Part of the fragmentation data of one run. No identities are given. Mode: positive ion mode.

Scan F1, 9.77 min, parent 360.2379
81.0900; 22 / 84.0230; 26 / 85.0720; 20 / 99.1281; 63 / 100.0230; 19 / 101.0890; 21 / 102.0701; 100 / 123.0590; 87 / 132.9730; 19 / 158.9671; 65 / 163.0220; 35 / 202.1520; 32 / 216.0550; 57 / 260.0920; 31

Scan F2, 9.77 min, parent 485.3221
102.1200; 62 / 123.0831; 42 / 133.0391; 9 / 168.0611; 9 / 184.1360; 100 / 202.0880; 69 / 284.3080; 39 / 285.1380; 20 / 301.9751; 9 / 302.3410; 9 / 324.2650; 15 / 385.2310; 41 / 414.0461; 10 / 467.2540; 11

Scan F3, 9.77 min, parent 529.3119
97.0620; 20 / 99.0141; 27 / 100.1140; 68 / 102.0740; 100 / 123.0471; 67 / 124.1081; 18 / 133.0330; 35 / 170.1760; 34 / 184.0971; 26 / 202.0571; 24 / 430.3930; 20 / 470.1951; 22 / 483.2420; 18 / 512.3150; 37

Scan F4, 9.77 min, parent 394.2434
81.0751; 40 / 84.0970; 26 / 96.9771; 27 / 99.1010; 33 / 101.0391; 22 / 102.1200; 40 / 109.0990; 28 / 113.0880; 25 / 115.0820; 21 / 123.0880; 90 / 202.0581; 51 / 209.1780; 100 / 287.2681; 22 / 376.1441; 22

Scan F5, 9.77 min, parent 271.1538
56.9351; 25 / 81.0581; 23 / 95.0591; 29 / 121.0460; 25 / 123.0601; 23 / 131.1201; 30 / 145.0570; 30 / 159.0730; 43 / 169.0270; 33 / 171.1000; 24 / 197.1600; 66 / 211.1600; 38 / 213.0381; 49 / 253.1151; 100

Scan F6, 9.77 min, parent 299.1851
56.9860; 3 / 68.9270; 6 / 82.9880; 3 / 84.9790; 3 / 107.1011; 5 / 111.1020; 4 / 117.0291; 9 / 135.0570; 7 / 163.0130; 5 / 164.0950; 4 / 165.0680; 19 / 195.0361; 4 / 281.0771; 100 / 282.9900; 3

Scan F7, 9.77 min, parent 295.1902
56.9341; 12 / 70.0460; 11 / 72.9850; 28 / 73.9140; 12 / 91.0580; 25 / 209.9521; 24 / 221.0890; 13 / 225.0670; 51 / 226.1010; 100 / 226.9751; 26 / 228.0310; 22 / 253.0681; 51 / 278.1780; 10 / 279.0381; 12

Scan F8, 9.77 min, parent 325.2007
81.0280; 44 / 102.0161; 23 / 109.0760; 27 / 111.0530; 31 / 123.0500; 64 / 137.1360; 22 / 145.0940; 25 / 165.0290; 30 / 193.0840; 34 / 201.9600; 28 / 209.1670; 24 / 251.1570; 100 / 265.2140; 24 / 307.0811; 41

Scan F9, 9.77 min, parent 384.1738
58.9730; 4 / 80.9660; 3 / 102.0590; 4 / 123.1391; 5 / 158.0590; 9 / 184.1160; 3 / 193.0400; 3 / 202.1840; 7 / 221.0491; 4 / 253.0280; 100 / 279.0660; 17 / 384.1700; 60

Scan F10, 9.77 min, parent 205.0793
56.9700; 5 / 88.9881; 3 / 119.1080; 4 / 121.1300; 4 / 133.0871; 6 / 147.0600; 5 / 149.0900; 4 / 151.1030; 4 / 161.0770; 4 / 163.0000; 7 / 164.0200; 31 / 165.0610; 16 / 165.9510; 100 / 179.0710; 4

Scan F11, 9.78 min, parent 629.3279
84.1101; 11 / 102.0870; 22 / 184.1900; 21 / 202.0871; 33 / 216.0910; 18 / 246.1221; 22 / 260.0950; 76 / 284.1920; 7 / 324.1220; 15 / 328.2040; 20 / 371.2150; 100 / 385.1840; 13 / 429.1911; 8 / 529.3461; 26

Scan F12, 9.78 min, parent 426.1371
81.0081; 23 / 84.0840; 36 / 99.1040; 23 / 101.0470; 38 / 123.1490; 53 / 184.0950; 58 / 202.1250; 67 / 228.9720; 100 / 271.0410; 87 / 284.6990; 49 / 285.2491; 25 / 302.1690; 60 / 325.7220; 36 / 349.0600; 31

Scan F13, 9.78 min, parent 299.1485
57.0130; 2 / 68.9760; 4 / 83.1060; 3 / 107.1070; 3 / 110.9940; 2 / 117.1121; 10 / 135.1090; 6 / 163.0511; 5 / 164.0211; 5 / 165.0291; 18 / 195.0950; 3 / 281.0700; 100 / 282.9920; 2

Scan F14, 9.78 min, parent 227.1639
54.9810; 100 / 56.9720; 4 / 68.9871; 5 / 73.0510; 19 / 81.0161; 3 / 83.1161; 49 / 84.9741; 6 / 95.0910; 6 / 107.0160; 3 / 109.1220; 5 / 121.0960; 5 / 123.1381; 4 / 181.1460; 3 / 209.0871; 9

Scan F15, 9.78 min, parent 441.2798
81.0630; 8 / 99.0370; 100 / 102.0940; 16 / 119.0240; 11 / 123.0580; 25 / 140.1781; 8 / 143.1750; 13 / 184.2151; 13 / 202.0550; 15 / 284.3160; 7 / 284.8120; 10 / 341.1880; 7 / 352.0840; 36 / 441.2750; 99

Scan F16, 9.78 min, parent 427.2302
57.0241; 9 / 71.0551; 12 / 81.0691; 6 / 121.1200; 14 / 123.1490; 10 / 139.1210; 29 / 143.0681; 5 / 184.1680; 4 / 185.0840; 24 / 202.1350; 10 / 203.0941; 100 / 216.1130; 10 / 250.1331; 4 / 355.9751; 4

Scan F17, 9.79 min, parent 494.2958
68.9611; 18 / 96.9890; 36 / 99.0750; 40 / 101.9860; 18 / 123.1230; 100 / 124.1451; 24 / 125.0671; 22 / 133.1050; 29 / 142.9711; 23 / 184.1021; 44 / 185.0900; 21 / 202.1550; 55 / 207.0300; 36 / 476.2290; 36

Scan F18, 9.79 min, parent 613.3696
102.0960; 28 / 119.1101; 15 / 123.0841; 61 / 184.1970; 11 / 202.0400; 29 / 216.0901; 100 / 312.2010; 14 / 355.7560; 11 / 356.9010; 11 / 357.3111; 15 / 358.0070; 11 / 374.9460; 12 / 399.1580; 20 / 442.0710; 11

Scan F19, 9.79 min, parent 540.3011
84.0471; 31 / 97.0461; 67 / 99.0141; 44 / 101.0060; 90 / 102.0130; 45 / 112.9980; 46 / 114.0741; 71 / 123.0570; 100 / 184.0431; 36 / 202.1310; 31 / 284.9871; 36 / 334.8091; 49 / 476.2491; 42 / 522.2150; 39

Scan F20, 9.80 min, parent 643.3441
81.0360; 7 / 102.0170; 9 / 115.0891; 7 / 123.0841; 46 / 124.0680; 5 / 216.1741; 100 / 242.1251; 9 / 260.1190; 16 / 298.2250; 7 / 342.2701; 8 / 382.2490; 10 / 385.0961; 8 / 429.2151; 64 / 583.0280; 5

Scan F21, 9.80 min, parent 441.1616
81.0251; 24 / 99.0281; 99 / 102.0600; 62 / 119.0940; 45 / 123.1311; 100 / 133.1070; 31 / 143.0200; 29 / 184.1780; 46 / 202.1020; 74 / 234.1820; 25 / 258.1530; 22 / 318.0030; 22 / 351.8150; 24 / 423.1771; 21

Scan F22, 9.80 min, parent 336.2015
56.9510; 40 / 81.0551; 48 / 94.9930; 38 / 97.0580; 57 / 99.0600; 55 / 101.0370; 76 / 102.1390; 44 / 109.1260; 39 / 115.0080; 50 / 121.0070; 40 / 123.1210; 100 / 143.0441; 34 / 202.0310; 59 / 203.0261; 39

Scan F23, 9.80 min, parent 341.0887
55.0080; 10 / 73.0611; 64 / 81.0381; 10 / 91.0290; 58 / 95.0470; 8 / 99.0471; 65 / 123.0130; 14 / 133.0600; 23 / 137.0110; 13 / 165.0461; 11 / 177.0661; 100 / 209.0641; 11 / 323.2210; 12 / 325.0080; 28

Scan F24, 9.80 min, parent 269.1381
54.9720; 28 / 57.0410; 28 / 68.9720; 22 / 81.0541; 21 / 95.0971; 17 / 99.0601; 64 / 100.0460; 39 / 109.0610; 18 / 121.1440; 27 / 138.1030; 100 / 158.1440; 22 / 210.1010; 38 / 242.0300; 17 / 252.1991; 24

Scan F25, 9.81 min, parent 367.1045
58.9240; 9 / 81.0991; 8 / 83.9721; 7 / 120.9690; 10 / 123.1271; 16 / 143.0481; 12 / 145.0840; 8 / 193.1150; 7 / 202.1160; 13 / 203.1151; 100 / 226.0390; 22 / 244.0051; 46 / 349.1960; 11 / 367.1070; 95

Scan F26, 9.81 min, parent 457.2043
86.0371; 21 / 102.1221; 50 / 119.0581; 41 / 123.0780; 100 / 133.0390; 30 / 134.9970; 19 / 136.9811; 27 / 142.9811; 23 / 200.1941; 34 / 201.9840; 32 / 216.1830; 19 / 246.1810; 22 / 285.0530; 37 / 325.1180; 18

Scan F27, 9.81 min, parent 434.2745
81.1160; 16 / 84.0600; 18 / 97.0530; 17 / 99.0220; 21 / 119.0281; 33 / 123.0500; 71 / 133.0490; 22 / 177.0610; 26 / 184.2140; 29 / 227.1190; 25 / 234.1750; 100 / 291.2310; 43 / 399.1891; 18 / 416.2240; 44

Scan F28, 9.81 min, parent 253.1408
57.0570; 46 / 80.9891; 31 / 95.0870; 31 / 99.0810; 49 / 109.0380; 38 / 121.0840; 30 / 123.0981; 31 / 141.0750; 42 / 159.0291; 32 / 171.0721; 35 / 182.0701; 53 / 197.1050; 100 / 211.1390; 44 / 221.1281; 34

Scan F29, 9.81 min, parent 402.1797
123.0980; 100 / 136.9710; 26 / 179.0260; 18 / 181.0640; 23 / 196.9700; 26 / 201.1451; 24 / 211.1871; 28 / 222.2460; 17 / 239.0930; 23 / 253.0160; 18 / 255.1170; 25 / 313.1330; 41 / 341.2140; 33 / 383.1950; 32

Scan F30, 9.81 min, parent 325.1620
57.0031; 40 / 81.0741; 43 / 95.1041; 28 / 97.0810; 39 / 99.0160; 38 / 109.0520; 26 / 121.0370; 29 / 123.0770; 77 / 135.1020; 32 / 193.1750; 39 / 202.0550; 27 / 250.0940; 32 / 251.1070; 100 / 307.1650; 66

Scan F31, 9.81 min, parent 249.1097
56.9550; 58 / 107.1190; 56 / 109.0870; 43 / 121.1210; 53 / 133.1210; 80 / 135.0400; 52 / 147.0940; 41 / 161.0421; 100 / 165.0361; 49 / 175.0850; 49 / 193.1100; 72 / 203.0390; 49 / 221.0580; 54 / 231.1590; 58

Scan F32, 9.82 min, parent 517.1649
102.0690; 23 / 121.0251; 32 / 123.0691; 64 / 137.0370; 18 / 184.2131; 14 / 197.1330; 17 / 200.1841; 14 / 221.1040; 24 / 225.0330; 27 / 239.0730; 40 / 255.1300; 28 / 284.9690; 16 / 295.1700; 18 / 499.2291; 100

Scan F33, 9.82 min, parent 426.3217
58.9660; 9 / 69.0300; 8 / 101.0900; 14 / 102.0640; 25 / 123.0981; 24 / 202.0840; 31 / 229.0050; 31 / 271.0410; 23 / 285.2620; 12 / 302.2340; 30 / 324.3230; 11 / 326.3050; 14 / 408.2680; 11 / 426.3170; 100

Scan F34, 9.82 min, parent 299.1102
57.0250; 3 / 69.0270; 4 / 84.9570; 2 / 107.1310; 3 / 111.0740; 3 / 117.0770; 11 / 123.1280; 2 / 135.0800; 7 / 162.9840; 5 / 163.9951; 6 / 165.0491; 19 / 195.0830; 3 / 281.1310; 100 / 283.0300; 4

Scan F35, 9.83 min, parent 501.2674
58.8961; 5 / 98.9950; 5 / 102.0451; 12 / 123.0820; 12 / 180.9621; 8 / 184.1171; 5 / 195.1160; 6 / 255.0651; 9 / 295.0860; 7 / 369.1190; 5 / 401.2650; 5 / 427.2230; 6 / 483.3110; 8 / 501.2740; 100

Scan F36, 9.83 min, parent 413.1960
81.0470; 18 / 111.1380; 22 / 119.1120; 33 / 123.0760; 64 / 129.0730; 25 / 133.0151; 91 / 135.0181; 27 / 142.9530; 100 / 171.0420; 17 / 202.1850; 44 / 206.1460; 18 / 251.2150; 23 / 267.1260; 31 / 301.2330; 24

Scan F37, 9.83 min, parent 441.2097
81.0540; 14 / 84.0601; 15 / 98.9850; 100 / 102.1290; 42 / 119.1180; 26 / 123.0900; 79 / 133.0641; 16 / 143.1100; 24 / 184.1150; 38 / 202.1390; 40 / 234.2750; 13 / 318.1650; 16 / 352.0670; 35 / 423.2191; 14

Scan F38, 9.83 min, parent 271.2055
57.0110; 31 / 57.9631; 100 / 81.0960; 26 / 103.9340; 32 / 111.0690; 24 / 114.9970; 51 / 123.0370; 60 / 140.0580; 45 / 145.0460; 15 / 166.9550; 20 / 201.0710; 25 / 214.1351; 18 / 230.2740; 18 / 254.1710; 87

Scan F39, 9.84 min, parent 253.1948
57.0261; 44 / 68.9790; 35 / 81.0120; 32 / 95.1190; 38 / 99.0571; 58 / 107.1031; 32 / 108.9680; 35 / 140.9460; 48 / 171.0800; 36 / 179.0030; 35 / 182.0730; 56 / 197.1250; 100 / 221.0690; 46 / 235.1440; 35

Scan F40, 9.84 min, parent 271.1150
56.9320; 16 / 95.0680; 12 / 121.0540; 13 / 123.1290; 18 / 145.1110; 15 / 159.0551; 20 / 169.0150; 17 / 171.1420; 15 / 197.1171; 36 / 211.0520; 19 / 213.2010; 27 / 229.0181; 20 / 253.1610; 49 / 271.1111; 100

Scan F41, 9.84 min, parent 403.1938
99.0400; 79 / 123.0940; 62 / 143.0900; 33 / 149.0311; 31 / 202.0580; 44 / 221.0850; 42 / 222.1030; 68 / 225.0150; 98 / 226.0450; 100 / 239.1210; 56 / 240.0610; 62 / 284.7530; 32 / 296.1730; 88 / 300.0300; 38

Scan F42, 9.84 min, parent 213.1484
54.9490; 14 / 56.9021; 14 / 68.9621; 19 / 83.0520; 10 / 97.0990; 9 / 104.1311; 13 / 109.1421; 10 / 121.0781; 16 / 131.1380; 100 / 133.1570; 9 / 147.0291; 31 / 149.0100; 19 / 151.0511; 12 / 156.9731; 14

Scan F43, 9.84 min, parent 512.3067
81.0530; 5 / 86.1061; 6 / 97.0801; 9 / 99.0480; 7 / 101.1171; 21 / 102.0630; 6 / 104.1190; 34 / 114.9660; 6 / 123.0971; 15 / 184.0770; 100 / 202.0721; 7 / 284.7951; 5 / 311.1550; 5 / 494.2450; 12

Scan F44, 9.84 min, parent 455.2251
81.0080; 22 / 84.0910; 20 / 86.1020; 51 / 101.0551; 27 / 102.0990; 34 / 119.0940; 100 / 123.0510; 92 / 133.0710; 62 / 193.0380; 25 / 195.0431; 17 / 202.1750; 22 / 209.0411; 24 / 408.2040; 28 / 437.2070; 47

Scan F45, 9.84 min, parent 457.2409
86.0650; 20 / 102.0380; 57 / 119.0330; 62 / 123.0900; 100 / 124.1080; 21 / 133.0920; 40 / 135.1230; 25 / 136.9940; 36 / 193.0521; 22 / 200.1740; 39 / 202.0801; 50 / 285.2910; 20 / 371.2540; 30 / 439.1130; 29

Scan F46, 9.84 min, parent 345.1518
81.0100; 21 / 84.0660; 25 / 102.1080; 56 / 123.1340; 56 / 137.1120; 14 / 145.0791; 13 / 184.1300; 15 / 196.9410; 21 / 201.0660; 100 / 202.1750; 21 / 222.0950; 37 / 245.1050; 13 / 285.1420; 14 / 327.0960; 21

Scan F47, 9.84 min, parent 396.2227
59.0250; 38 / 68.9610; 40 / 84.9610; 42 / 95.0360; 38 / 99.0851; 88 / 101.0810; 73 / 113.0221; 37 / 115.1170; 33 / 123.0251; 71 / 202.0391; 43 / 216.0870; 55 / 255.9510; 34 / 296.1110; 100 / 378.0580; 86

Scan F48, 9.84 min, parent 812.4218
102.1300; 14 / 119.1530; 29 / 123.0290; 60 / 129.0490; 8 / 158.9990; 10 / 183.9981; 18 / 216.0660; 74 / 298.3490; 14 / 382.0560; 15 / 464.2920; 19 / 598.2350; 100 / 612.2500; 11 / 624.1030; 9 / 659.3781; 17

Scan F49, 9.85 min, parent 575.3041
84.0240; 25 / 123.0360; 100 / 132.9581; 25 / 168.0800; 30 / 197.0670; 22 / 202.0381; 19 / 216.0920; 27 / 217.1110; 20 / 234.7960; 17 / 237.0780; 28 / 255.0020; 45 / 284.1350; 17 / 284.7410; 18 / 557.1230; 37

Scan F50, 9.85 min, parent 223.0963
44.9131; 4 / 54.9470; 3 / 56.9221; 4 / 73.0130; 4 / 89.0100; 3 / 92.0050; 3 / 100.0421; 7 / 122.0940; 4 / 148.9830; 49 / 149.8990; 100 / 168.0620; 4 / 178.0170; 12 / 196.0730; 4 / 206.1200; 5

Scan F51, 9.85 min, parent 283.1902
54.9071; 12 / 57.0000; 4 / 69.0200; 2 / 83.0360; 3 / 88.0930; 40 / 97.0640; 3 / 109.0910; 2 / 142.0540; 100 / 149.0190; 2 / 209.0331; 2 / 265.1100; 3 / 269.0210; 2

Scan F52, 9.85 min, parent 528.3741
58.8910; 62 / 83.0231; 21 / 84.0700; 17 / 87.0320; 65 / 97.0690; 31 / 99.0841; 22 / 100.0770; 100 / 100.9320; 18 / 102.0711; 32 / 123.1160; 41 / 133.0200; 30 / 201.9320; 18 / 245.1610; 17 / 510.5311; 20

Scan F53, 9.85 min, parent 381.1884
81.0130; 30 / 83.0851; 32 / 95.1330; 39 / 102.0970; 32 / 123.0960; 100 / 143.0800; 35 / 145.0801; 33 / 177.0850; 42 / 179.1020; 44 / 193.1261; 37 / 202.1380; 58 / 217.0710; 42 / 307.0200; 32 / 321.1860; 50

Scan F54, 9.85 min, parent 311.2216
57.0210; 5 / 72.9950; 16 / 81.0060; 4 / 85.0260; 5 / 91.0950; 17 / 123.0920; 9 / 147.0410; 10 / 165.0980; 8 / 181.1061; 4 / 221.1180; 76 / 225.1080; 36 / 227.0140; 9 / 238.9490; 100 / 293.1811; 6

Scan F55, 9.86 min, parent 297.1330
57.0420; 8 / 69.0400; 7 / 72.9790; 10 / 81.0590; 7 / 83.1060; 7 / 91.0220; 9 / 120.9970; 7 / 123.1180; 6 / 133.0181; 100 / 225.1300; 14 / 227.0320; 49 / 228.9610; 9 / 279.1591; 6 / 282.9781; 6

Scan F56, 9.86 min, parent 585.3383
81.0890; 5 / 83.9450; 6 / 102.0281; 22 / 184.0930; 14 / 202.0291; 33 / 216.1920; 100 / 217.0820; 6 / 242.0780; 6 / 284.1830; 30 / 324.1830; 13 / 331.2001; 5 / 371.1460; 86 / 385.0980; 8 / 485.3260; 10

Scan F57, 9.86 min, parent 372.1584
72.9631; 22 / 91.0330; 21 / 102.1050; 11 / 111.0340; 17 / 123.0940; 21 / 128.9740; 17 / 148.0270; 14 / 158.0580; 10 / 175.9850; 100 / 216.0851; 17 / 284.9250; 18 / 285.9701; 33 / 302.0820; 10 / 356.0000; 12

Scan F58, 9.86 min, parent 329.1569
81.0250; 10 / 98.9461; 100 / 123.1180; 17 / 137.0060; 13 / 165.0180; 9 / 174.9780; 10 / 181.0520; 10 / 183.0370; 13 / 195.1991; 9 / 197.1330; 19 / 222.0450; 13 / 240.0260; 17 / 255.1420; 33 / 329.1560; 81

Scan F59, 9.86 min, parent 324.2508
57.0030; 4 / 58.0130; 5 / 58.9650; 5 / 66.9750; 4 / 81.0421; 22 / 96.9721; 6 / 101.0320; 6 / 102.1150; 9 / 114.9920; 4 / 123.0930; 16 / 144.9530; 17 / 202.0810; 32 / 250.0900; 100 / 306.1670; 10

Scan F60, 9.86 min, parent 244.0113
54.9440; 52 / 57.0190; 21 / 68.9940; 18 / 80.9741; 26 / 83.0851; 87 / 85.0481; 23 / 95.0460; 23 / 97.1200; 20 / 101.9950; 23 / 121.1440; 16 / 123.0760; 16 / 163.0921; 34 / 180.1181; 61 / 226.1790; 100

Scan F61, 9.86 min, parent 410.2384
81.0720; 42 / 85.0160; 43 / 97.0520; 100 / 99.0700; 70 / 100.9960; 93 / 113.1301; 42 / 123.1410; 84 / 131.0080; 44 / 141.0010; 40 / 229.0501; 41 / 272.0180; 47 / 350.1400; 46 / 376.1731; 41 / 392.0601; 58

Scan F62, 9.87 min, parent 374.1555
57.9961; 13 / 81.1131; 16 / 102.0640; 11 / 110.9550; 11 / 123.1610; 46 / 130.1350; 9 / 143.0500; 29 / 148.0730; 13 / 171.0090; 10 / 176.0341; 100 / 177.0390; 12 / 184.1460; 16 / 202.1340; 39 / 356.2090; 13

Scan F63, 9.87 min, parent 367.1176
57.0301; 6 / 58.9521; 14 / 84.0300; 6 / 84.9620; 8 / 123.0500; 14 / 143.0680; 5 / 187.0251; 5 / 202.1381; 13 / 202.9980; 100 / 226.0130; 20 / 244.0090; 38 / 285.2280; 5 / 307.2510; 7 / 349.1760; 7

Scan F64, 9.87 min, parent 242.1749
57.0000; 19 / 69.1020; 17 / 86.0450; 64 / 88.1030; 15 / 109.0660; 18 / 114.0281; 26 / 126.0431; 53 / 157.9191; 100 / 159.9041; 40 / 167.9650; 39 / 175.9460; 35 / 200.0210; 52 / 215.9530; 57 / 224.0641; 23

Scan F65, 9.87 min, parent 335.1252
54.9870; 49 / 81.0620; 56 / 84.9810; 53 / 97.0440; 74 / 99.0260; 65 / 101.0270; 58 / 109.1140; 52 / 115.0730; 71 / 122.0451; 94 / 123.0890; 100 / 202.0850; 69 / 203.0651; 55 / 301.2501; 49 / 318.1641; 82

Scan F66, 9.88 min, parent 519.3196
84.0420; 14 / 123.0971; 43 / 135.9561; 32 / 184.0760; 25 / 202.2600; 16 / 218.1490; 12 / 299.1470; 22 / 371.0721; 11 / 376.1550; 24 / 419.1681; 40 / 456.3051; 20 / 459.2570; 11 / 483.3491; 100 / 501.1790; 13

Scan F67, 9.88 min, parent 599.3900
84.0431; 17 / 102.0900; 44 / 123.1380; 30 / 166.1560; 10 / 184.1821; 81 / 202.1050; 19 / 216.1100; 73 / 285.1731; 18 / 298.1970; 100 / 302.2841; 10 / 385.1860; 56 / 448.5041; 11 / 459.2670; 11 / 499.2700; 39

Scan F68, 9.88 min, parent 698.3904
102.0781; 73 / 119.0620; 16 / 123.0470; 22 / 148.9550; 23 / 167.1051; 25 / 221.1120; 57 / 225.0181; 66 / 239.0570; 83 / 295.0570; 49 / 299.0301; 59 / 369.1400; 41 / 498.2000; 25 / 598.3260; 38 / 698.3901; 100

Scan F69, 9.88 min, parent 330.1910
57.0200; 23 / 72.0350; 29 / 74.0790; 28 / 81.0610; 36 / 84.9710; 51 / 86.1100; 26 / 91.0411; 51 / 99.0340; 25 / 100.0790; 19 / 115.0441; 90 / 123.1011; 100 / 148.9731; 38 / 277.1970; 22 / 295.1841; 20

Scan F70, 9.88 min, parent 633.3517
123.0670; 43 / 202.1380; 62 / 216.0940; 100 / 284.2020; 14 / 284.7290; 15 / 325.6841; 24 / 391.8820; 11 / 419.2420; 27 / 425.8240; 15 / 426.3780; 16 / 432.6920; 19 / 485.3440; 17 / 526.3580; 35 / 533.3931; 32

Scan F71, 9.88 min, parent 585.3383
87.0770; 49 / 102.1001; 30 / 117.0970; 23 / 123.1671; 68 / 124.0991; 19 / 184.1211; 20 / 202.0921; 25 / 216.0520; 100 / 217.0430; 45 / 284.2350; 18 / 285.1840; 23 / 371.1711; 23 / 372.2730; 71 / 386.3430; 20

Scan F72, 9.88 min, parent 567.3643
84.0720; 23 / 123.0581; 29 / 166.1460; 25 / 185.1670; 7 / 202.1560; 32 / 216.0291; 8 / 284.1950; 52 / 367.1370; 7 / 406.3210; 8 / 445.2350; 7 / 484.8700; 10 / 485.3321; 100 / 526.3030; 6 / 549.2601; 11

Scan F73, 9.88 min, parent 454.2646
83.9871; 7 / 85.9781; 7 / 95.0400; 10 / 99.0400; 12 / 101.0900; 24 / 102.0270; 100 / 113.0240; 7 / 119.1010; 10 / 123.1550; 19 / 133.0760; 7 / 184.1581; 38 / 202.0220; 11 / 354.2050; 16 / 426.3280; 9

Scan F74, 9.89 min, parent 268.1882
109.1070; 20 / 123.0950; 16 / 133.0310; 22 / 134.0130; 26 / 135.9990; 24 / 161.1730; 15 / 177.0220; 17 / 194.1471; 22 / 208.0351; 23 / 222.0820; 17 / 223.0690; 16 / 225.8710; 17 / 239.9421; 15 / 250.0510; 100

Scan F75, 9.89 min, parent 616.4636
73.0171; 37 / 97.1080; 41 / 102.0750; 51 / 116.9810; 100 / 123.0181; 76 / 175.1610; 69 / 184.0000; 41 / 216.0180; 44 / 246.0591; 32 / 258.1561; 41 / 402.2660; 54 / 481.3420; 36 / 570.1031; 34 / 598.1910; 35

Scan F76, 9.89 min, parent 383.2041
84.0600; 32 / 95.0500; 26 / 109.0810; 72 / 121.0451; 26 / 123.1630; 100 / 193.1190; 24 / 202.1150; 48 / 203.0410; 61 / 216.0940; 45 / 219.0510; 25 / 241.9280; 39 / 251.0570; 27 / 295.0751; 30 / 365.1041; 49

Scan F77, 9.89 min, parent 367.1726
58.9351; 14 / 84.1070; 10 / 84.9300; 6 / 123.0971; 21 / 143.0921; 6 / 202.0791; 10 / 203.0491; 100 / 226.0070; 14 / 243.9890; 22 / 279.2870; 6 / 285.0620; 6 / 293.0290; 8 / 307.0680; 8 / 349.1180; 13

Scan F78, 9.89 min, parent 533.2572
84.0231; 28 / 102.1301; 48 / 123.1330; 82 / 136.9890; 31 / 202.0920; 39 / 216.1910; 35 / 221.0320; 67 / 225.0700; 74 / 239.0361; 100 / 285.1031; 32 / 299.0530; 41 / 325.8271; 49 / 426.3191; 26 / 432.6960; 34

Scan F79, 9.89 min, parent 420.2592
56.9840; 16 / 71.0160; 29 / 71.9890; 9 / 85.0610; 21 / 97.1361; 10 / 99.0550; 8 / 123.1190; 16 / 124.1151; 7 / 148.9560; 28 / 150.0060; 14 / 171.1040; 100 / 202.0650; 12 / 216.0970; 6 / 402.0471; 7

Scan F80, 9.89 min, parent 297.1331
56.9470; 33 / 81.0011; 32 / 84.0900; 34 / 98.9450; 21 / 109.1051; 30 / 123.0520; 61 / 132.9970; 100 / 134.0570; 96 / 167.0430; 25 / 216.0390; 24 / 225.9270; 29 / 227.0761; 44 / 227.9960; 83 / 280.3180; 42

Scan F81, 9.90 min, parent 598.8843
84.0881; 68 / 123.0521; 77 / 184.0961; 67 / 202.1380; 98 / 246.1070; 100 / 326.2900; 42 / 334.6690; 44 / 335.2551; 57 / 376.2201; 100 / 418.7730; 65 / 448.4641; 40 / 485.2821; 58 / 526.3220; 88 / 548.8130; 57

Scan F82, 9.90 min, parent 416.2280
91.0560; 6 / 100.1270; 7 / 102.0900; 7 / 119.1190; 100 / 120.1260; 52 / 123.0270; 43 / 145.0360; 6 / 159.0120; 8 / 202.1470; 61 / 216.1001; 91 / 284.1671; 11 / 344.9810; 6 / 346.2071; 6 / 369.0570; 7

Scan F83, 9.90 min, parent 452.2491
80.9770; 23 / 84.0670; 28 / 97.0651; 29 / 99.0100; 49 / 102.1351; 26 / 123.1150; 100 / 124.0940; 26 / 143.0280; 62 / 184.2110; 65 / 202.0300; 73 / 216.0340; 57 / 283.9840; 21 / 285.1541; 34 / 356.0960; 31

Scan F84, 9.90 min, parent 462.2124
73.0341; 14 / 91.0231; 10 / 119.1230; 11 / 123.0790; 7 / 133.0650; 13 / 147.0320; 11 / 148.9451; 16 / 167.0930; 10 / 298.1880; 6 / 341.0490; 18 / 343.0740; 5 / 358.9980; 100 / 429.1630; 28 / 445.2020; 7

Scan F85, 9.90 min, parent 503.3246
84.0270; 12 / 86.0820; 43 / 100.0300; 21 / 102.1000; 10 / 121.0471; 40 / 123.1271; 39 / 136.0420; 11 / 148.9601; 16 / 184.1281; 10 / 202.0700; 13 / 299.1690; 29 / 409.0070; 25 / 409.4150; 10 / 467.3690; 100

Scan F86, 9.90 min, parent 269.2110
54.9131; 29 / 57.0000; 12 / 69.0760; 8 / 71.0021; 6 / 81.0311; 8 / 83.0321; 6 / 85.0001; 7 / 95.0790; 6 / 99.0471; 100 / 109.1231; 7 / 121.0500; 8 / 123.0981; 12 / 209.1530; 6 / 251.0880; 6

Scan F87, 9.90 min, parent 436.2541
80.9660; 30 / 83.0280; 33 / 97.0880; 48 / 99.0871; 81 / 101.0001; 35 / 102.0930; 32 / 109.0081; 36 / 113.1000; 74 / 123.1060; 96 / 141.1820; 33 / 143.0200; 35 / 202.0870; 100 / 209.0691; 37 / 336.2201; 37

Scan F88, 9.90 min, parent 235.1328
56.9940; 100 / 81.0620; 6 / 95.0800; 7 / 101.0181; 7 / 107.0430; 6 / 109.0540; 6 / 121.1050; 7 / 123.0380; 18 / 133.1540; 6 / 161.1840; 7 / 165.0791; 11 / 175.1091; 8 / 179.0500; 89 / 217.1340; 14

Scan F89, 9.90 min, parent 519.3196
81.0481; 16 / 102.0750; 100 / 123.0731; 40 / 133.1091; 21 / 137.9900; 19 / 183.9790; 17 / 202.0650; 19 / 216.1310; 16 / 284.8051; 21 / 421.1700; 36 / 453.1960; 24 / 483.3240; 38 / 485.3690; 68 / 503.1620; 19

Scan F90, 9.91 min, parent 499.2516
81.1050; 17 / 84.0520; 23 / 102.1271; 38 / 123.0991; 100 / 124.0970; 17 / 184.1210; 25 / 193.1641; 15 / 202.0461; 54 / 216.1120; 75 / 242.0690; 18 / 284.2870; 16 / 285.0960; 82 / 298.1241; 24 / 392.2691; 30

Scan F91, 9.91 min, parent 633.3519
123.1310; 47 / 138.0031; 19 / 202.1260; 14 / 216.0880; 100 / 217.2450; 15 / 218.9710; 11 / 383.1161; 25 / 421.3000; 92 / 455.8531; 14 / 534.9971; 17 / 539.5391; 21 / 599.4680; 11 / 617.2750; 13 / 617.6060; 14

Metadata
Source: Homo sapiens
Instrument: Orbitrap Eclipse
Study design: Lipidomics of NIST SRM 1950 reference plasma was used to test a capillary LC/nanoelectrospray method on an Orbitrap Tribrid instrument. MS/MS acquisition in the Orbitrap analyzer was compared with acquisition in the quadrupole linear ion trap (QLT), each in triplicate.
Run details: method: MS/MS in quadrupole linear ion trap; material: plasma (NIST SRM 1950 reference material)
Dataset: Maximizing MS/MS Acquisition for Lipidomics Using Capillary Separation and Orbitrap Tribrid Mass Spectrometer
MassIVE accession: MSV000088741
